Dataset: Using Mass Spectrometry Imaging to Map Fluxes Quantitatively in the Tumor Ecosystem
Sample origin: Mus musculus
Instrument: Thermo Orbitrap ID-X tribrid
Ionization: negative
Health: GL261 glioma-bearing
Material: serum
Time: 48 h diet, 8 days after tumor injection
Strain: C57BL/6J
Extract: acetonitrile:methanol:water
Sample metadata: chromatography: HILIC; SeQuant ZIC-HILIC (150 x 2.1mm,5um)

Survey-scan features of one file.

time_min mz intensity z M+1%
8.39 96.960 4.4e6 - -
8.43 174.957 5.3e6 1 0
8.43 156.947 3.9e6 1 0
8.46 350.922 1.5e6 1 1
8.46 78.959 1.3e6 - -
8.46 526.886 5.0e5 1 2
8.60 89.025 2.6e5 - -
8.60 196.037 2.4e5 1 22
8.64 191.021 1.4e6 - -
8.64 193.027 1.3e6 - -
8.64 78.959 1.3e6 - -
8.64 192.024 1.2e6 - -
8.64 194.030 1.0e6 - -
8.64 195.034 6.4e5 - -
8.64 96.961 4.4e5 - -
8.64 92.035 2.6e5 - -
8.68 156.947 3.1e6 1 0
8.71 94.981 2.7e5 - -
8.75 92.035 2.4e5 - -
9.12 96.960 3.6e5 - -
9.15 272.925 3.2e5 1 0
9.27 96.961 2.9e5 - -
9.30 78.959 8.1e5 - -
9.30 94.981 2.6e5 - -
9.30 112.986 1.7e5 - -
9.34 92.035 2.5e5 - -
9.37 89.025 2.7e5 - -
9.45 94.981 2.6e5 - -
9.48 234.925 1.9e5 - -
9.56 92.035 2.3e5 - -
9.59 96.960 2.8e5 - -
9.63 112.938 2.0e5 - -
9.67 89.025 2.8e5 - -
9.70 78.959 7.4e5 - -
9.70 112.938 5.2e5 - -
9.78 156.947 2.2e6 - -
9.81 78.959 7.6e5 - -
9.85 91.022 1.8e5 - -
9.89 96.960 2.4e5 - -
9.89 135.972 1.6e5 - -
9.96 96.960 2.5e5 - -
10.00 94.981 2.6e5 - -
10.00 135.972 1.5e5 - -
10.26 94.981 2.6e5 - -
10.34 78.959 7.3e5 - -
10.34 89.025 3.0e5 - -
10.34 96.960 2.5e5 - -
10.34 112.986 1.8e5 - -
10.37 91.023 2.1e5 - -
10.41 96.960 2.2e5 - -
10.56 112.986 1.9e5 - -
10.60 92.035 2.5e5 - -
10.63 238.893 2.2e5 - -
10.67 89.025 2.9e5 - -
10.71 94.981 2.6e5 - -
10.75 234.924 2.0e5 - -
10.82 78.959 7.1e5 - -
10.93 89.025 3.1e5 - -
10.93 92.035 2.4e5 - -
10.97 91.022 2.3e5 - -
11.08 272.925 1.8e5 - -
11.12 156.947 2.0e6 - -
11.16 96.960 2.0e5 - -
11.30 78.959 7.4e5 - -
11.34 91.022 2.7e5 1 1
11.38 94.981 3.2e5 - -
11.38 145.099 3.0e5 1 3
11.41 78.959 7.5e5 - -
11.41 92.035 2.9e5 - -
11.41 112.986 2.2e5 - -
11.45 89.025 3.7e5 - -
11.63 94.981 2.7e5 - -
11.63 112.986 1.9e5 - -
11.75 91.022 2.6e5 - -
11.78 112.986 2.1e5 - -
11.82 173.105 2.5e5 - -
11.96 78.959 6.8e5 - -
11.96 89.025 3.6e5 - -
11.96 96.960 2.0e5 - -
12.04 92.035 2.4e5 - -
12.11 96.960 2.2e5 - -
12.15 156.947 1.9e6 - -
12.22 78.959 6.8e5 - -
12.22 96.960 2.2e5 - -
12.30 78.959 6.7e5 - -
12.37 112.986 2.1e5 - -
12.37 96.961 1.9e5 - -
12.45 78.959 6.9e5 - -
12.45 89.025 3.7e5 - -
12.52 112.986 2.1e5 - -
12.60 78.959 6.7e5 - -
12.60 94.981 2.9e5 - -
12.63 156.947 1.8e6 - -
12.63 89.025 3.7e5 - -
12.71 78.959 6.7e5 - -
12.71 89.025 3.6e5 - -
12.71 91.022 2.9e5 - -
12.71 92.035 2.7e5 - -
12.71 96.961 1.5e5 - -
12.75 112.986 2.2e5 - -
12.78 92.035 2.5e5 - -
12.82 78.959 6.7e5 - -
12.89 112.986 2.2e5 - -
12.89 162.983 1.4e5 - -
13.08 78.959 6.9e5 - -
13.08 94.981 2.8e5 - -
13.16 78.959 6.7e5 - -
13.16 92.035 2.5e5 - -
13.19 112.986 2.2e5 - -
13.23 89.025 3.6e5 - -
13.30 94.981 2.9e5 - -
13.30 112.986 2.1e5 - -
13.34 89.025 3.8e5 - -
13.34 96.960 1.5e5 - -
13.38 174.957 2.2e6 - -
13.45 78.959 6.4e5 - -
13.45 92.035 2.4e5 - -
13.49 89.025 3.7e5 - -
13.53 78.959 6.3e5 - -
13.64 156.947 7.0e5 - -
13.64 196.939 5.9e5 - -
13.64 100.986 4.2e5 - -
13.64 92.035 2.2e5 - -
13.68 162.961 9.3e5 - -
13.68 89.025 2.0e5 - -
13.71 122.968 8.2e5 - -
13.71 258.914 2.9e5 - -
13.75 100.986 9.3e5 - -
13.82 188.940 3.2e6 1 0
13.82 166.958 2.1e6 1 0
13.82 100.986 1.4e6 1 0
13.82 122.968 1.3e6 1 0
13.82 272.923 6.6e5 1 1
13.82 184.969 5.4e5 1 1
13.85 228.933 5.4e6 1 0
13.85 400.869 5.2e6 1 3
13.85 334.898 4.8e6 1 2
13.85 294.905 3.6e6 1 1
13.85 268.925 3.5e6 1 1
13.85 347.887 2.4e6 1 1
13.85 367.884 1.9e6 1 2
13.85 144.976 1.9e6 1 1
13.85 440.862 1.4e6 1 3
13.85 506.834 1.2e6 1 3
13.85 824.727 4.4e5 1 7
13.85 202.953 3.9e5 - -
13.85 484.852 3.3e5 1 4
13.88 612.798 8.6e5 1 4
13.88 546.826 3.7e5 1 4
13.88 314.901 2.2e5 1 3
13.92 162.961 3.7e6 - -
13.92 164.979 2.4e5 1 2
13.99 78.959 2.5e5 - -
14.03 94.981 2.0e5 - -
14.06 156.947 5.1e5 - -
14.06 244.907 2.5e5 - -
14.06 204.914 2.0e5 - -
14.06 310.879 1.6e5 - -
14.10 78.959 4.3e5 - -
14.10 89.025 2.8e5 - -
14.10 204.914 2.2e5 - -
14.14 116.960 4.5e5 - -
14.14 182.932 2.1e5 - -
14.17 89.025 3.3e5 - -
14.21 116.960 5.3e5 - -
14.21 160.950 4.2e5 1 1
14.21 92.035 2.1e5 - -
14.25 212.913 3.5e5 - -
14.29 112.986 1.7e5 - -
14.36 78.959 5.3e5 - -
14.40 89.025 3.6e5 - -
14.40 92.035 2.3e5 - -
14.44 91.022 3.1e5 - -
14.48 78.959 5.6e5 - -
14.55 89.025 3.5e5 - -
14.59 216.926 2.0e5 - -
14.63 78.959 5.6e5 - -
14.63 91.022 2.9e5 - -
14.66 89.025 3.6e5 - -
14.66 91.022 2.9e5 - -
14.66 92.035 2.3e5 - -
14.74 92.035 2.3e5 - -
14.78 91.022 3.0e5 - -
14.85 78.959 5.9e5 - -
14.85 216.926 2.1e5 - -
14.85 234.936 1.4e5 - -
14.93 174.957 2.1e6 - -
15.00 174.957 2.1e6 - -
15.00 92.035 2.3e5 - -
15.19 174.957 2.1e6 - -
15.19 78.959 5.8e5 - -
15.19 93.002 1.4e5 - -
15.27 89.025 3.9e5 - -
15.31 112.986 1.8e5 - -
15.34 91.022 3.0e5 - -
15.46 89.025 3.8e5 - -
15.46 92.035 2.3e5 - -
15.49 350.922 3.9e5 1 1
15.64 78.959 5.7e5 - -
15.64 92.035 2.1e5 - -
15.76 89.025 3.6e5 - -
15.83 92.035 2.0e5 - -
15.90 89.025 3.8e5 - -
15.90 112.986 1.8e5 - -
